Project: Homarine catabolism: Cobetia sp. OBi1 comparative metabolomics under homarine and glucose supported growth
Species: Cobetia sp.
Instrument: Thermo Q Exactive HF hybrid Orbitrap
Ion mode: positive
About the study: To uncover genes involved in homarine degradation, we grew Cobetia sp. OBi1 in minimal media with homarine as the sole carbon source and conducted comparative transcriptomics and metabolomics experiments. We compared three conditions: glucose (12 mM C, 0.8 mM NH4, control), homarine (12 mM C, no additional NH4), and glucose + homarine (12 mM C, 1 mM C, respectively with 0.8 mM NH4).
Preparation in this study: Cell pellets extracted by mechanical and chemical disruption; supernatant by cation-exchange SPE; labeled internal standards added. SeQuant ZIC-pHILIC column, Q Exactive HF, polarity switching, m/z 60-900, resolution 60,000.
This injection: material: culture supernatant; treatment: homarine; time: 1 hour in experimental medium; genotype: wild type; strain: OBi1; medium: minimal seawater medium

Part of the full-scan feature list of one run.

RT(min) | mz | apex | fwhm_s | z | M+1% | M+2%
18.37 | 173.993 | 1.8e4 | 9 | - | - | -
18.37 | 183.078 | 1.8e4 | 42 | - | - | -
18.39 | 291.977 | 3.0e4 | 109 | - | - | -
18.39 | 350.962 | 2.3e4 | 48 | - | - | -
18.39 | 342.962 | 2.0e4 | 48 | - | - | -
18.40 | 292.971 | 7.5e4 | 124 | - | - | -
18.40 | 211.011 | 3.8e4 | 83 | - | - | -
18.42 | 154.986 | 2.9e4 | 59 | - | - | -
18.43 | 285.005 | 4.1e4 | 56 | - | - | -
18.43 | 94.547 | 4.0e4 | 14 | - | - | -
18.43 | 291.937 | 2.3e4 | 73 | - | - | -
18.43 | 144.102 | 2.1e4 | 72 | - | - | -
18.45 | 216.980 | 5.2e4 | 106 | - | - | -
18.45 | 438.942 | 2.4e4 | 104 | - | - | -
18.45 | 185.013 | 2.3e4 | 73 | - | - | -
18.46 | 249.961 | 2.0e4 | 70 | - | - | -
18.48 | 290.975 | 1.6e5 | 133 | - | - | -
18.48 | 117.960 | 3.2e4 | 44 | - | - | -
18.48 | 234.186 | 2.4e4 | 13 | - | - | -
18.48 | 305.918 | 2.3e4 | 80 | - | - | -
18.50 | 96.045 | 1.8e5 | 8 | - | - | -
18.50 | 196.108 | 1.6e5 | 4 | - | - | -
18.50 | 139.052 | 7.0e4 | 6 | - | - | -
18.51 | 436.946 | 3.5e4 | 110 | - | - | -
18.53 | 151.097 | 2.1e4 | 23 | - | - | -
18.53 | 227.358 | 2.1e4 | 55 | - | - | -
18.53 | 151.036 | 1.9e4 | 27 | - | - | -
18.56 | 102.023 | 2.0e4 | 35 | - | - | -
18.57 | 414.964 | 4.1e4 | 108 | - | - | -
18.57 | 294.968 | 2.4e4 | 45 | - | - | -
18.57 | 355.913 | 2.0e4 | 64 | - | - | -
18.59 | 151.976 | 1.9e4 | 64 | - | - | -
18.62 | 188.948 | 5.0e4 | 105 | - | - | -
18.62 | 82.538 | 2.0e4 | 33 | - | - | -
18.62 | 280.984 | 1.9e4 | 6 | - | - | -
18.64 | 314.998 | 1.8e4 | 34 | - | - | -
18.65 | 284.989 | 1.9e4 | 15 | - | - | -
18.70 | 135.077 | 2.3e4 | 45 | - | - | -
18.71 | 308.948 | 2.2e4 | 103 | - | - | -
18.71 | 188.128 | 2.0e4 | 9 | - | - | -
18.74 | 272.143 | 9.4e4 | 37 | - | - | -
18.74 | 120.056 | 7.1e4 | 10 | - | - | -
18.74 | 137.057 | 4.5e4 | 6 | - | - | -
18.74 | 86.097 | 4.0e4 | 12 | - | - | -
18.74 | 159.023 | 3.9e4 | 10 | - | - | -
18.74 | 107.061 | 3.2e4 | 18 | - | - | -
18.74 | 106.066 | 2.9e4 | 13 | - | - | -
18.74 | 113.046 | 2.8e4 | 6 | - | - | -
18.74 | 84.081 | 2.5e4 | 35 | - | - | -
18.74 | 324.077 | 2.4e4 | 16 | - | - | -
18.74 | 84.045 | 2.1e4 | 44 | - | - | -
18.76 | 75.101 | 1.4e5 | 83 | - | - | -
18.76 | 95.050 | 1.4e5 | 10 | - | - | -
18.76 | 96.056 | 9.6e4 | 9 | - | - | -
18.76 | 85.052 | 5.8e4 | 5 | - | - | -
18.76 | 144.081 | 3.0e4 | 15 | - | - | -
18.76 | 77.039 | 3.0e4 | 42 | - | - | -
18.76 | 97.051 | 2.7e4 | 14 | - | - | -
18.76 | 122.060 | 2.5e4 | 18 | - | - | -
18.76 | 120.081 | 2.1e4 | 14 | - | - | -
18.76 | 126.078 | 2.0e4 | 27 | - | - | -
18.76 | 143.155 | 1.9e4 | 16 | - | - | -
18.77 | 179.064 | 2.7e4 | 6 | - | - | -
18.77 | 70.041 | 2.6e4 | 18 | - | - | -
18.77 | 114.067 | 1.9e4 | 46 | - | - | -
18.79 | 70.066 | 1.6e5 | 24 | - | - | -
18.79 | 119.069 | 1.6e5 | 221 | - | - | -
18.79 | 319.115 | 2.2e4 | 33 | - | - | -
18.79 | 140.107 | 2.0e4 | 13 | - | - | -
18.79 | 156.983 | 2.0e4 | 60 | - | - | -
18.81 | 96.045 | 1.6e5 | 30 | - | - | -
18.81 | 102.092 | 1.5e5 | 27 | - | - | -
18.81 | 298.163 | 2.4e4 | 45 | - | - | -
18.81 | 273.146 | 2.1e4 | 19 | - | - | -
18.81 | 108.045 | 2.0e4 | 19 | - | - | -
18.81 | 134.097 | 2.0e4 | 32 | - | - | -
18.82 | 286.249 | 3.0e4 | 35 | - | - | -
18.84 | 317.079 | 2.2e4 | 35 | - | - | -
18.84 | 164.137 | 2.1e4 | 100 | - | - | -
18.84 | 130.098 | 2.0e4 | 68 | - | - | -
18.88 | 101.985 | 2.5e4 | 76 | - | - | -
18.90 | 124.076 | 2.0e4 | 81 | - | - | -
18.90 | 149.060 | 1.9e4 | 86 | - | - | -
18.91 | 536.166 | 2.4e4 | 46 | - | - | -
18.91 | 135.102 | 2.2e4 | 33 | - | - | -
18.91 | 287.003 | 1.9e4 | 8 | - | - | -
18.94 | 94.547 | 3.5e4 | 23 | - | - | -
18.94 | 151.097 | 2.4e4 | 17 | - | - | -
18.94 | 298.987 | 1.9e4 | 9 | - | - | -
18.96 | 320.110 | 2.4e4 | 39 | - | - | -
18.96 | 125.108 | 2.3e4 | 171 | - | - | -
18.96 | 336.123 | 1.9e4 | 22 | - | - | -
18.99 | 340.084 | 2.6e4 | 72 | - | - | -
19.01 | 199.054 | 1.8e4 | 23 | - | - | -
19.04 | 96.045 | 1.5e5 | 42 | - | - | -
19.04 | 160.023 | 2.6e4 | 31 | - | - | -
19.04 | 128.107 | 1.9e4 | 61 | - | - | -
19.05 | 303.960 | 1.9e4 | 43 | - | - | -
19.05 | 230.065 | 1.9e4 | 33 | - | - | -
19.07 | 118.087 | 1.9e5 | 84 | - | - | -
19.07 | 375.117 | 2.0e4 | 44 | - | - | -
19.07 | 157.134 | 1.9e4 | 31 | - | - | -
19.07 | 127.051 | 1.8e4 | 19 | - | - | -
19.10 | 174.113 | 2.2e4 | 17 | - | - | -
19.10 | 148.112 | 2.0e4 | 20 | - | - | -
19.15 | 152.082 | 2.5e4 | 15 | - | - | -
19.15 | 167.107 | 1.9e4 | 86 | - | - | -
19.15 | 147.113 | 1.9e4 | 8 | - | - | -
19.16 | 94.547 | 2.5e4 | 12 | - | - | -
19.16 | 222.025 | 1.9e4 | 6 | - | - | -
19.18 | 198.963 | 2.0e4 | 10 | - | - | -
19.25 | 101.026 | 1.9e4 | 28 | - | - | -
19.27 | 314.002 | 1.8e4 | 7 | - | - | -
19.28 | 213.160 | 2.1e4 | 64 | - | - | -
19.30 | 121.029 | 1.9e4 | 36 | - | - | -
19.32 | 130.159 | 1.3e5 | 24 | - | - | -
19.32 | 151.097 | 2.0e4 | 68 | - | - | -
19.33 | 364.943 | 2.9e4 | 46 | - | - | -
19.36 | 100.025 | 1.3e5 | 299 | - | - | -
19.36 | 61.068 | 2.3e4 | 111 | - | - | -
19.36 | 100.040 | 1.9e4 | 36 | - | - | -
19.41 | 330.968 | 4.0e4 | 116 | - | - | -
19.41 | 98.985 | 2.4e4 | 19 | - | - | -
19.41 | 403.938 | 2.3e4 | 56 | - | - | -
19.41 | 224.979 | 2.2e4 | 15 | - | - | -
19.41 | 432.239 | 1.8e4 | 25 | - | - | -
19.42 | 183.079 | 2.5e4 | 59 | - | - | -
19.44 | 175.119 | 2.1e4 | 40 | - | - | -
19.44 | 178.123 | 2.0e4 | 24 | - | - | -
19.46 | 119.069 | 1.1e5 | 40 | - | - | -
19.46 | 356.977 | 1.9e4 | 8 | - | - | -
19.49 | 61.042 | 2.2e4 | 20 | - | - | -
19.53 | 211.170 | 2.0e4 | 33 | - | - | -
19.55 | 80.050 | 1.9e5 | 40 | - | - | -
19.55 | 234.186 | 2.0e4 | 18 | - | - | -
19.58 | 95.050 | 1.4e5 | 54 | - | - | -
19.58 | 120.973 | 1.2e5 | 134 | - | - | -
19.58 | 247.961 | 2.3e4 | 24 | - | - | -
19.59 | 94.547 | 3.1e4 | 7 | - | - | -
19.59 | 345.917 | 1.9e4 | 15 | - | - | -
19.61 | 492.324 | 2.2e4 | 45 | - | - | -
19.61 | 227.355 | 1.9e4 | 60 | - | - | -
19.64 | 200.043 | 2.4e4 | 60 | - | - | -
19.72 | 222.025 | 1.9e4 | 34 | - | - | -
19.74 | 135.077 | 2.2e4 | 64 | - | - | -
19.78 | 94.546 | 4.5e4 | 8 | - | - | -
19.78 | 140.005 | 2.0e4 | 60 | - | - | -
19.80 | 168.044 | 1.9e4 | 45 | - | - | -
19.81 | 196.108 | 6.9e4 | 5 | - | - | -
19.83 | 100.088 | 1.9e5 | 148 | - | - | -
19.83 | 128.954 | 1.5e5 | 10 | - | - | -
19.83 | 101.985 | 2.3e4 | 137 | - | - | -
19.83 | 298.163 | 1.8e4 | 20 | - | - | -
19.84 | 130.159 | 1.3e5 | 16 | - | - | -
19.84 | 120.973 | 1.1e5 | 7 | - | - | -
19.84 | 60.067 | 3.3e4 | 5 | - | - | -
19.86 | 71.061 | 1.2e5 | 99 | - | - | -
19.86 | 227.018 | 2.5e4 | 158 | - | - | -
19.86 | 145.097 | 2.0e4 | 18 | - | - | -
19.87 | 95.050 | 1.7e5 | 36 | - | - | -
19.87 | 214.984 | 5.6e4 | 41 | - | - | -
19.87 | 85.052 | 4.5e4 | 16 | - | - | -
19.87 | 84.081 | 3.3e4 | 14 | - | - | -
19.87 | 70.041 | 3.2e4 | 14 | - | - | -
19.87 | 294.124 | 2.2e4 | 108 | - | - | -
19.87 | 126.103 | 2.1e4 | 31 | - | - | -
19.87 | 164.137 | 2.0e4 | 47 | - | - | -
19.87 | 213.160 | 1.9e4 | 10 | - | - | -
19.87 | 234.186 | 1.9e4 | 24 | - | - | -
19.89 | 118.087 | 1.6e5 | 25 | - | - | -
19.89 | 96.056 | 7.9e4 | 7 | - | - | -
19.89 | 120.056 | 6.1e4 | 13 | - | - | -
19.89 | 97.051 | 2.9e4 | 14 | - | - | -
19.89 | 144.081 | 2.5e4 | 23 | - | - | -
19.89 | 107.061 | 2.4e4 | 24 | - | - | -
19.89 | 136.062 | 2.3e4 | 75 | - | - | -
19.89 | 169.122 | 2.1e4 | 31 | - | - | -
19.89 | 101.026 | 2.0e4 | 46 | - | - | -
19.91 | 128.954 | 1.5e5 | 11 | - | - | -
19.91 | 126.078 | 2.6e4 | 36 | - | - | -
19.91 | 244.024 | 2.3e4 | 67 | - | - | -
19.91 | 108.056 | 1.9e4 | 16 | - | - | -
19.91 | 134.097 | 1.9e4 | 19 | - | - | -
19.91 | 160.023 | 1.8e4 | 32 | - | - | -
19.91 | 119.082 | 1.8e4 | 13 | - | - | -
19.92 | 100.025 | 1.2e5 | 18 | - | - | -
19.94 | 226.022 | 2.2e4 | 170 | - | - | -
19.94 | 108.045 | 2.2e4 | 32 | - | - | -
19.94 | 105.075 | 2.1e4 | 33 | - | - | -
19.94 | 255.963 | 2.0e4 | 9 | - | - | -
19.95 | 86.097 | 2.9e4 | 16 | - | - | -
19.95 | 107.086 | 1.9e4 | 14 | - | - | -
19.97 | 375.117 | 2.3e4 | 19 | - | - | -
19.97 | 125.973 | 2.0e4 | 21 | - | - | -
19.98 | 138.028 | 2.5e4 | 56 | - | - | -
19.98 | 61.068 | 2.0e4 | 28 | - | - | -
19.98 | 101.108 | 2.0e4 | 61 | - | - | -
20.00 | 106.066 | 2.2e4 | 20 | - | - | -
20.00 | 403.938 | 2.0e4 | 25 | - | - | -
20.00 | 98.985 | 1.9e4 | 46 | - | - | -
20.00 | 227.355 | 1.9e4 | 19 | - | - | -
20.00 | 129.103 | 1.9e4 | 96 | - | - | -
20.01 | 113.046 | 2.2e4 | 14 | - | - | -
20.01 | 135.102 | 2.1e4 | 90 | - | - | -
20.01 | 211.011 | 1.8e4 | 13 | - | - | -
20.01 | 324.077 | 1.8e4 | 21 | - | - | -
20.03 | 167.047 | 2.5e4 | 120 | - | - | -
20.08 | 84.064 | 1.1e5 | 21 | - | - | -
20.08 | 319.115 | 2.4e4 | 58 | - | - | -
20.11 | 136.087 | 1.9e4 | 90 | - | - | -
20.14 | 60.067 | 3.9e4 | 19 | - | - | -
20.15 | 178.123 | 2.6e4 | 48 | - | - | -
20.15 | 318.080 | 2.0e4 | 95 | - | - | -
20.18 | 222.025 | 2.2e4 | 47 | - | - | -
20.18 | 326.984 | 2.0e4 | 4 | - | - | -
20.18 | 156.983 | 2.0e4 | 36 | - | - | -
20.18 | 121.029 | 1.9e4 | 20 | - | - | -
20.21 | 139.988 | 1.5e5 | 6 | - | - | -
20.21 | 210.930 | 1.8e4 | 26 | - | - | -
20.25 | 118.087 | 1.6e5 | 24 | - | - | -
20.25 | 60.067 | 3.3e4 | 5 | - | - | -
20.26 | 82.538 | 2.0e4 | 13 | - | - | -
20.28 | 144.102 | 2.0e4 | 23 | - | - | -
20.29 | 291.977 | 2.0e4 | 8 | - | - | -
20.34 | 227.356 | 2.0e4 | 12 | - | - | -
20.35 | 120.973 | 1.4e5 | 35 | - | - | -
20.35 | 437.926 | 2.0e4 | 7 | - | - | -
20.35 | 341.104 | 1.9e4 | 59 | - | - | -
20.37 | 246.099 | 2.4e4 | 8 | - | - | -
20.39 | 187.945 | 2.0e4 | 22 | - | - | -
20.39 | 302.925 | 1.8e4 | 57 | - | - | -
20.40 | 60.067 | 3.6e4 | 7 | - | - | -
20.42 | 82.538 | 1.8e4 | 11 | - | - | -
20.43 | 216.979 | 2.1e4 | 26 | - | - | -
20.43 | 432.239 | 2.0e4 | 45 | - | - | -
20.45 | 178.123 | 1.8e4 | 33 | - | - | -
20.46 | 140.972 | 1.9e4 | 7 | - | - | -
20.48 | 234.186 | 1.8e4 | 20 | - | - | -
20.51 | 174.113 | 2.2e4 | 41 | - | - | -
20.54 | 274.274 | 8.1e4 | 4 | - | - | -
20.54 | 492.325 | 3.0e4 | 27 | - | - | -
20.56 | 128.954 | 1.7e5 | 55 | - | - | -
20.57 | 95.050 | 1.5e5 | 16 | - | - | -
20.59 | 60.067 | 3.1e4 | 5 | - | - | -
20.59 | 199.054 | 2.0e4 | 26 | - | - | -
20.59 | 85.052 | 1.9e4 | 36 | - | - | -
20.63 | 107.061 | 2.4e4 | 14 | - | - | -
20.63 | 188.128 | 2.3e4 | 79 | - | - | -
20.63 | 129.103 | 2.0e4 | 27 | - | - | -
20.63 | 241.155 | 2.0e4 | 20 | - | - | -
20.63 | 126.078 | 2.0e4 | 24 | - | - | -
20.63 | 260.998 | 1.9e4 | 31 | - | - | -
20.63 | 117.066 | 1.9e4 | 53 | - | - | -
20.63 | 289.941 | 1.8e4 | 8 | - | - | -
20.65 | 289.959 | 2.0e4 | 72 | - | - | -
20.66 | 96.045 | 1.8e5 | 60 | - | - | -
20.66 | 317.046 | 2.1e4 | 10 | - | - | -
20.66 | 202.918 | 2.0e4 | 23 | - | - | -
20.68 | 244.024 | 1.9e4 | 31 | - | - | -
20.70 | 118.087 | 1.5e5 | 30 | - | - | -
20.70 | 86.097 | 2.0e4 | 19 | - | - | -
20.70 | 82.538 | 2.0e4 | 35 | - | - | -
20.70 | 144.102 | 1.9e4 | 33 | - | - | -
20.70 | 164.107 | 1.9e4 | 18 | - | - | -
20.71 | 227.354 | 1.8e4 | 36 | - | - | -
20.73 | 447.347 | 5.0e4 | 6 | - | - | -
20.74 | 171.092 | 2.6e4 | 26 | - | - | -
20.77 | 120.973 | 1.5e5 | 39 | - | - | -
20.77 | 114.067 | 2.0e4 | 131 | - | - | -
20.79 | 211.170 | 2.0e4 | 67 | - | - | -
20.79 | 296.927 | 1.9e4 | 6 | - | - | -
20.82 | 143.049 | 1.4e5 | 237 | - | - | -
20.83 | 174.113 | 2.2e4 | 43 | - | - | -
20.83 | 196.013 | 2.2e4 | 13 | - | - | -
20.83 | 188.128 | 2.0e4 | 22 | - | - | -
20.83 | 190.957 | 1.8e4 | 38 | - | - | -
20.85 | 60.067 | 2.4e4 | 7 | - | - | -
20.85 | 306.953 | 2.4e4 | 20 | - | - | -
20.85 | 255.963 | 2.0e4 | 56 | - | - | -
20.88 | 196.108 | 7.5e4 | 6 | - | - | -
20.88 | 237.955 | 2.0e4 | 32 | - | - | -
20.88 | 171.102 | 1.8e4 | 7 | - | - | -
20.91 | 95.050 | 1.7e5 | 21 | - | - | -
20.93 | 82.066 | 1.9e4 | 11 | - | - | -
20.96 | 314.002 | 2.2e4 | 129 | - | - | -
20.96 | 145.097 | 2.0e4 | 57 | - | - | -
20.97 | 60.067 | 2.5e4 | 5 | - | - | -
20.97 | 187.945 | 1.9e4 | 19 | - | - | -
20.99 | 101.108 | 2.0e4 | 7 | - | - | -
21.02 | 96.045 | 1.7e5 | 7 | - | - | -
21.04 | 101.080 | 1.8e4 | 7 | - | - | -
21.07 | 403.938 | 2.5e4 | 91 | - | - | -
21.07 | 102.014 | 2.0e4 | 65 | - | - | -
21.07 | 254.966 | 2.0e4 | 42 | - | - | -
21.07 | 168.044 | 1.9e4 | 20 | - | - | -
21.07 | 216.979 | 1.8e4 | 12 | - | - | -
21.10 | 218.949 | 2.1e4 | 32 | - | - | -
21.11 | 336.327 | 4.3e4 | 27 | - | - | -
21.11 | 121.029 | 3.3e4 | 9 | - | - | -
21.11 | 134.072 | 2.2e4 | 19 | - | - | -
21.11 | 437.997 | 2.2e4 | 11 | - | - | -
21.14 | 120.973 | 1.5e5 | 5 | - | - | -
21.14 | 98.985 | 2.4e4 | 57 | - | - | -
21.16 | 95.050 | 1.7e5 | 14 | - | - | -
21.16 | 218.956 | 2.5e4 | 87 | - | - | -
21.17 | 362.928 | 1.9e4 | 46 | - | - | -
21.19 | 257.987 | 2.7e4 | 19 | - | - | -
21.19 | 255.963 | 2.4e4 | 6 | - | - | -
21.19 | 260.998 | 2.1e4 | 27 | - | - | -
21.19 | 227.353 | 2.0e4 | 43 | - | - | -
21.19 | 273.127 | 2.0e4 | 73 | - | - | -
21.19 | 280.957 | 1.8e4 | 7 | - | - | -
21.21 | 96.045 | 1.6e5 | 7 | - | - | -
21.21 | 181.939 | 2.7e4 | 45 | - | - | -
21.21 | 241.155 | 1.8e4 | 26 | - | - | -
21.22 | 209.154 | 2.0e4 | 16 | - | - | -
21.25 | 118.087 | 1.6e5 | 14 | - | - | -
21.25 | 136.062 | 2.7e4 | 40 | - | - | -
21.25 | 124.076 | 2.3e4 | 73 | - | - | -
21.25 | 113.046 | 2.1e4 | 19 | - | - | -
21.27 | 96.056 | 7.1e4 | 23 | - | - | -
21.27 | 120.056 | 4.9e4 | 16 | - | - | -
21.27 | 85.052 | 3.7e4 | 11 | - | - | -
21.27 | 140.005 | 2.4e4 | 70 | - | - | -
21.27 | 97.051 | 2.3e4 | 36 | - | - | -
21.27 | 106.066 | 2.2e4 | 17 | - | - | -
21.27 | 85.040 | 2.1e4 | 25 | - | - | -
21.28 | 86.097 | 2.4e4 | 14 | - | - | -
21.28 | 159.023 | 2.3e4 | 10 | - | - | -
21.28 | 70.041 | 2.2e4 | 32 | - | - | -
21.28 | 222.966 | 2.1e4 | 29 | - | - | -
21.30 | 170.118 | 2.2e4 | 78 | - | - | -
21.30 | 492.325 | 2.1e4 | 49 | - | - | -
21.31 | 71.061 | 1.3e5 | 53 | - | - | -
21.31 | 98.072 | 9.0e4 | 170 | - | - | -
21.31 | 114.055 | 2.0e4 | 38 | - | - | -
21.31 | 202.998 | 1.9e4 | 10 | - | - | -
21.33 | 345.916 | 2.7e4 | 65 | - | - | -
21.33 | 138.028 | 2.6e4 | 40 | - | - | -
21.34 | 144.081 | 2.5e4 | 14 | - | - | -
21.34 | 324.077 | 2.2e4 | 30 | - | - | -
21.34 | 432.239 | 2.0e4 | 56 | - | - | -
21.34 | 108.057 | 1.9e4 | 28 | - | - | -
21.36 | 234.186 | 2.3e4 | 65 | - | - | -
21.36 | 246.099 | 2.1e4 | 42 | - | - | -
21.36 | 111.081 | 2.1e4 | 8 | - | - | -
21.36 | 145.986 | 2.0e4 | 35 | - | - | -
21.36 | 318.080 | 2.0e4 | 58 | - | - | -
21.36 | 149.060 | 2.0e4 | 11 | - | - | -
21.36 | 199.170 | 1.9e4 | 8 | - | - | -
21.36 | 224.979 | 1.8e4 | 55 | - | - | -
21.38 | 353.936 | 2.0e4 | 97 | - | - | -
21.41 | 317.079 | 2.9e4 | 46 | - | - | -
21.41 | 129.103 | 1.9e4 | 34 | - | - | -
21.41 | 60.067 | 1.9e4 | 14 | - | - | -
21.42 | 213.160 | 2.4e4 | 35 | - | - | -
21.42 | 137.050 | 1.9e4 | 7 | - | - | -
21.42 | 171.102 | 1.9e4 | 24 | - | - | -
21.44 | 160.023 | 1.8e4 | 29 | - | - | -
21.44 | 123.117 | 1.8e4 | 29 | - | - | -
21.45 | 260.151 | 2.3e4 | 22 | - | - | -
21.45 | 108.045 | 1.9e4 | 32 | - | - | -
21.45 | 78.956 | 1.8e4 | 15 | - | - | -
21.47 | 325.961 | 2.5e4 | 88 | - | - | -
21.47 | 155.107 | 2.1e4 | 36 | - | - | -
21.48 | 196.975 | 2.1e4 | 29 | - | - | -
21.48 | 169.123 | 2.0e4 | 24 | - | - | -
21.51 | 202.918 | 2.8e4 | 13 | - | - | -
21.55 | 199.054 | 1.9e4 | 38 | - | - | -
21.56 | 120.973 | 1.4e5 | 27 | - | - | -
21.58 | 60.067 | 2.2e4 | 20 | - | - | -
21.59 | 244.024 | 2.3e4 | 52 | - | - | -
21.59 | 274.998 | 2.0e4 | 18 | - | - | -
21.61 | 188.948 | 2.2e4 | 17 | - | - | -
21.61 | 165.991 | 1.9e4 | 11 | - | - | -
21.62 | 125.045 | 3.6e4 | 365 | - | - | -
21.62 | 375.117 | 2.3e4 | 103 | - | - | -
21.62 | 97.065 | 2.3e4 | 191 | - | - | -
21.64 | 140.972 | 2.2e4 | 70 | - | - | -
21.64 | 208.935 | 2.1e4 | 17 | - | - | -
21.64 | 319.938 | 1.9e4 | 8 | - | - | -
21.67 | 115.095 | 2.5e4 | 131 | - | - | -
21.67 | 311.967 | 1.9e4 | 8 | - | - | -
21.68 | 336.326 | 4.2e4 | 6 | - | - | -
21.68 | 195.123 | 4.0e4 | 6 | - | - | -
21.68 | 432.239 | 2.0e4 | 25 | - | - | -
21.68 | 157.076 | 2.0e4 | 13 | - | - | -
21.68 | 193.159 | 1.9e4 | 15 | - | - | -
21.68 | 218.950 | 1.9e4 | 6 | - | - | -
21.70 | 280.984 | 1.9e4 | 23 | - | - | -
21.70 | 336.123 | 1.9e4 | 27 | - | - | -
21.75 | 320.110 | 2.0e4 | 36 | - | - | -
21.75 | 241.011 | 1.9e4 | 8 | - | - | -
21.76 | 111.081 | 2.0e4 | 6 | - | - | -
21.78 | 108.045 | 2.1e4 | 5 | - | - | -
21.79 | 215.974 | 2.5e4 | 70 | - | - | -
21.79 | 319.937 | 2.4e4 | 13 | - | - | -
21.79 | 136.076 | 2.1e4 | 144 | - | - | -
21.79 | 141.014 | 2.1e4 | 7 | - | - | -
21.81 | 157.980 | 1.9e4 | 19 | - | - | -
21.82 | 414.981 | 2.2e4 | 6 | - | - | -
21.82 | 283.070 | 2.0e4 | 14 | - | - | -
21.82 | 101.080 | 1.8e4 | 7 | - | - | -
21.84 | 246.099 | 2.2e4 | 29 | - | - | -
21.84 | 171.092 | 1.9e4 | 19 | - | - | -
21.92 | 284.928 | 2.5e4 | 104 | - | - | -
21.93 | 260.998 | 2.7e4 | 33 | - | - | -
21.93 | 247.961 | 2.5e4 | 118 | - | - | -
21.93 | 60.067 | 2.3e4 | 6 | - | - | -
21.93 | 536.166 | 1.9e4 | 7 | - | - | -
21.93 | 237.982 | 1.8e4 | 6 | - | - | -
